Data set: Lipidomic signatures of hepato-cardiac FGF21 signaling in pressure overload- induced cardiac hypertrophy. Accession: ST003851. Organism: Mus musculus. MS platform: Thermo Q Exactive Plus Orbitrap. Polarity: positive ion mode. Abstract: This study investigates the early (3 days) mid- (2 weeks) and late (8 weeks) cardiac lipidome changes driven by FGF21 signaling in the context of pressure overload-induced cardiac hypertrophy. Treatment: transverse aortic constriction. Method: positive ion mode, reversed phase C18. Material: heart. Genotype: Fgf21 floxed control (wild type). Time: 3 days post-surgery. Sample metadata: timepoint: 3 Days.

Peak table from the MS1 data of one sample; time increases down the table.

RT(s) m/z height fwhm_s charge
672 888.6462 1.1e6 14 1
672 906.6666 9.8e4 15 -
675 921.6873 3.0e5 14 1
675 804.5516 2.4e5 15 1
675 785.5765 1.4e5 7 -
675 888.6250 1.3e5 12 1
675 865.6206 9.2e4 13 -
675 884.6128 3.5e5 23 1
675 195.1224 1.6e5 23 -
675 870.6671 7.8e4 19 -
675 637.5562 7.4e4 12 -
675 641.5503 7.2e4 9 -
676 184.0731 1.8e6 13 1
676 783.6239 4.8e5 19 1
676 804.6257 4.6e5 22 1
676 817.6906 2.7e5 13 1
676 741.6279 1.3e5 12 1
676 486.4065 9.9e4 10 -
676 879.6924 8.7e4 13 1
677 863.6164 1.1e6 15 1
677 920.6838 5.4e5 15 -
677 798.5954 2.2e5 17 -
677 793.6285 1.7e5 19 -
677 865.6779 1.2e5 13 1
677 716.5956 8.9e4 26 1
677 542.8837 7.8e4 21 -
678 788.0954 1.2e5 14 1
678 710.5709 7.7e4 12 -
678 1161.4356 7.1e4 6 -
679 542.6331 8.3e4 12 -
679 723.1765 8.0e4 12 3
680 791.5764 3.9e5 20 -
680 576.5710 2.6e5 17 1
680 782.1207 7.8e4 15 -
680 766.5798 7.6e4 6 -
680 836.5442 6.9e4 63 -
681 797.5925 4.0e5 20 -
681 195.1224 1.5e5 5 -
681 804.5895 1.5e5 17 1
681 775.6289 1.2e5 17 -
681 791.6620 7.4e4 12 -
681 779.1115 6.9e4 13 -
682 800.5556 4.9e5 26 1
682 918.6856 1.3e5 9 1
682 830.6741 9.9e4 16 1
682 790.5734 7.3e5 20 -
682 704.5596 3.9e5 20 1
682 798.6362 1.8e5 32 -
683 808.5855 3.8e5 16 1
684 732.5910 1.0e5 23 1
685 794.6032 2.0e5 32 -
685 195.1225 1.6e5 8 -
685 799.6393 9.6e4 34 -
685 783.1011 6.9e4 12 1
686 806.6360 1.4e5 21 -
687 724.6090 1.5e5 16 1
688 820.6531 1.0e6 16 1
688 721.5071 7.6e4 19 -
689 869.5596 1.1e5 13 1
689 795.6065 9.8e4 33 -
689 639.4960 7.7e4 8 -
691 634.5406 4.2e5 10 1
691 852.5699 8.0e4 13 -
692 166.0860 7.4e4 12 -
693 195.1224 1.5e5 5 -
695 820.5845 7.6e5 13 1
695 865.6508 5.8e5 16 1
695 798.0887 8.2e4 11 -
696 786.5849 1.9e5 7 1
696 178.1588 1.7e5 223 -
697 768.5771 2.0e5 10 1
699 184.0730 1.1e6 5 -
699 1490.1500 9.2e4 12 1
700 750.5413 5.7e5 14 1
700 758.6059 2.4e5 17 -
700 195.1223 1.8e5 9 -
700 1456.1073 1.7e5 9 1
700 808.5828 1.5e5 4 -
700 914.6621 1.4e5 13 1
700 834.6349 9.2e4 19 -
701 833.6497 9.1e5 14 1
701 513.8421 4.7e5 4 -
701 761.5895 3.2e5 49 -
701 743.6133 1.9e5 22 1
701 849.6201 1.3e5 13 -
701 876.6472 1.2e5 13 1
701 947.5898 8.7e4 18 -
701 328.1961 8.7e4 173 -
702 182.1902 7.7e4 122 -
702 172.1887 7.6e4 157 -
702 460.2815 7.4e4 14 -
703 815.6607 1.2e5 13 1
703 587.5390 9.0e4 13 -
703 184.0731 1.5e6 4 -
703 850.6308 9.7e5 15 1
703 660.5560 8.1e5 14 1
703 742.6112 4.6e5 22 -
703 572.3994 1.7e5 12 -
703 478.2922 1.1e5 11 -
703 829.6790 8.8e4 13 -
704 758.5698 1.2e6 14 -
704 792.6262 5.9e5 24 -
704 677.4651 1.2e5 15 -
704 573.0682 8.6e4 15 -
705 848.6749 3.4e5 29 -
705 847.6536 1.4e5 23 -
705 858.0945 1.3e5 15 2
705 835.5851 9.0e4 22 -
705 677.7160 8.5e4 7 -
705 890.5400 7.7e4 28 -
706 184.0730 1.5e6 7 -
706 823.6070 1.1e5 20 -
706 817.0742 8.6e4 15 -
707 786.6421 1.5e6 13 1
707 787.6614 1.3e6 15 -
707 807.6323 1.1e6 20 1
707 759.5736 5.7e5 14 -
707 572.7339 1.7e5 12 -
707 809.1147 1.1e5 16 -
707 197.2778 9.5e4 14 -
707 905.6928 9.2e4 18 1
707 1209.8994 8.3e4 10 2
708 781.5958 7.4e5 14 1
708 799.6054 1.0e5 11 2
708 849.6779 7.4e4 22 -
708 846.6511 2.9e5 25 -
708 550.6278 2.5e5 17 1
708 1204.9032 1.3e5 17 1
708 856.6399 9.9e4 17 -
708 1252.7731 6.8e4 8 -
709 826.6304 5.4e5 17 1
709 811.0969 1.5e5 27 -
709 802.5705 1.1e5 20 -
709 1205.4058 9.4e4 14 -
709 767.5794 7.9e4 12 -
709 542.1735 7.9e4 6 -
709 879.5883 7.2e4 41 -
710 790.5733 1.7e6 12 -
710 780.5921 1.5e6 14 -
710 832.6521 3.8e5 25 -
710 1203.4222 1.0e5 12 -
710 808.0894 8.1e4 14 -
711 734.6058 2.8e5 20 1
711 513.8420 2.6e5 4 -
711 184.9854 7.8e4 172 -
711 602.5863 7.1e4 16 -
712 922.7299 8.3e4 30 -
712 1240.3584 8.0e4 13 -
713 791.5759 9.5e5 14 1
713 812.6008 4.6e5 34 -
713 809.6173 7.5e4 13 -
713 872.5674 6.9e4 25 -
714 847.6720 1.2e6 29 -
714 826.5712 4.7e5 33 1
714 195.1223 1.4e5 6 -
714 817.5750 8.2e4 21 -
714 836.5440 7.0e4 39 -
715 921.7248 1.6e5 28 -
715 812.5550 1.3e5 16 -
715 891.5380 1.2e5 35 -
715 564.6349 7.9e4 21 -
716 878.5856 1.2e5 33 -
717 548.5399 1.1e6 10 1
717 686.5718 7.3e5 13 -
717 771.5739 1.8e5 13 -
717 653.6557 1.7e5 10 1
717 667.6711 1.5e5 9 1
717 808.5815 1.3e5 6 -
717 813.6038 8.3e4 23 -
718 566.5505 1.8e6 10 1
718 818.5652 2.2e5 13 1
718 625.6240 6.9e4 10 -
718 588.5322 2.4e5 10 1
718 895.5758 1.8e5 30 -
718 610.5881 1.3e5 9 1
719 687.5755 3.4e5 13 1
719 770.5707 3.2e5 13 -
719 846.6000 2.0e5 14 1
719 161.1071 1.4e5 292 -
719 691.5275 1.2e5 9 1
719 751.8433 1.0e5 20 3
720 195.1225 1.6e5 7 -
720 624.6036 1.3e5 10 1
723 842.5667 3.5e5 12 1
724 896.5793 9.3e4 23 -
725 195.1225 1.5e5 4 -
728 860.6138 1.4e5 19 1
728 610.5410 1.1e6 11 1
728 615.4961 7.4e5 9 1
729 631.4700 1.8e5 10 1
730 638.5721 1.1e5 11 -
730 652.5878 7.7e4 9 -
732 195.1225 1.4e5 7 -
735 730.5754 1.4e6 13 1
735 742.5364 2.6e5 14 1
736 804.5906 2.6e5 14 1
736 872.6852 2.0e5 15 1
737 864.6476 7.6e5 25 1
737 764.5207 6.9e4 19 -
738 836.6139 8.6e5 24 1
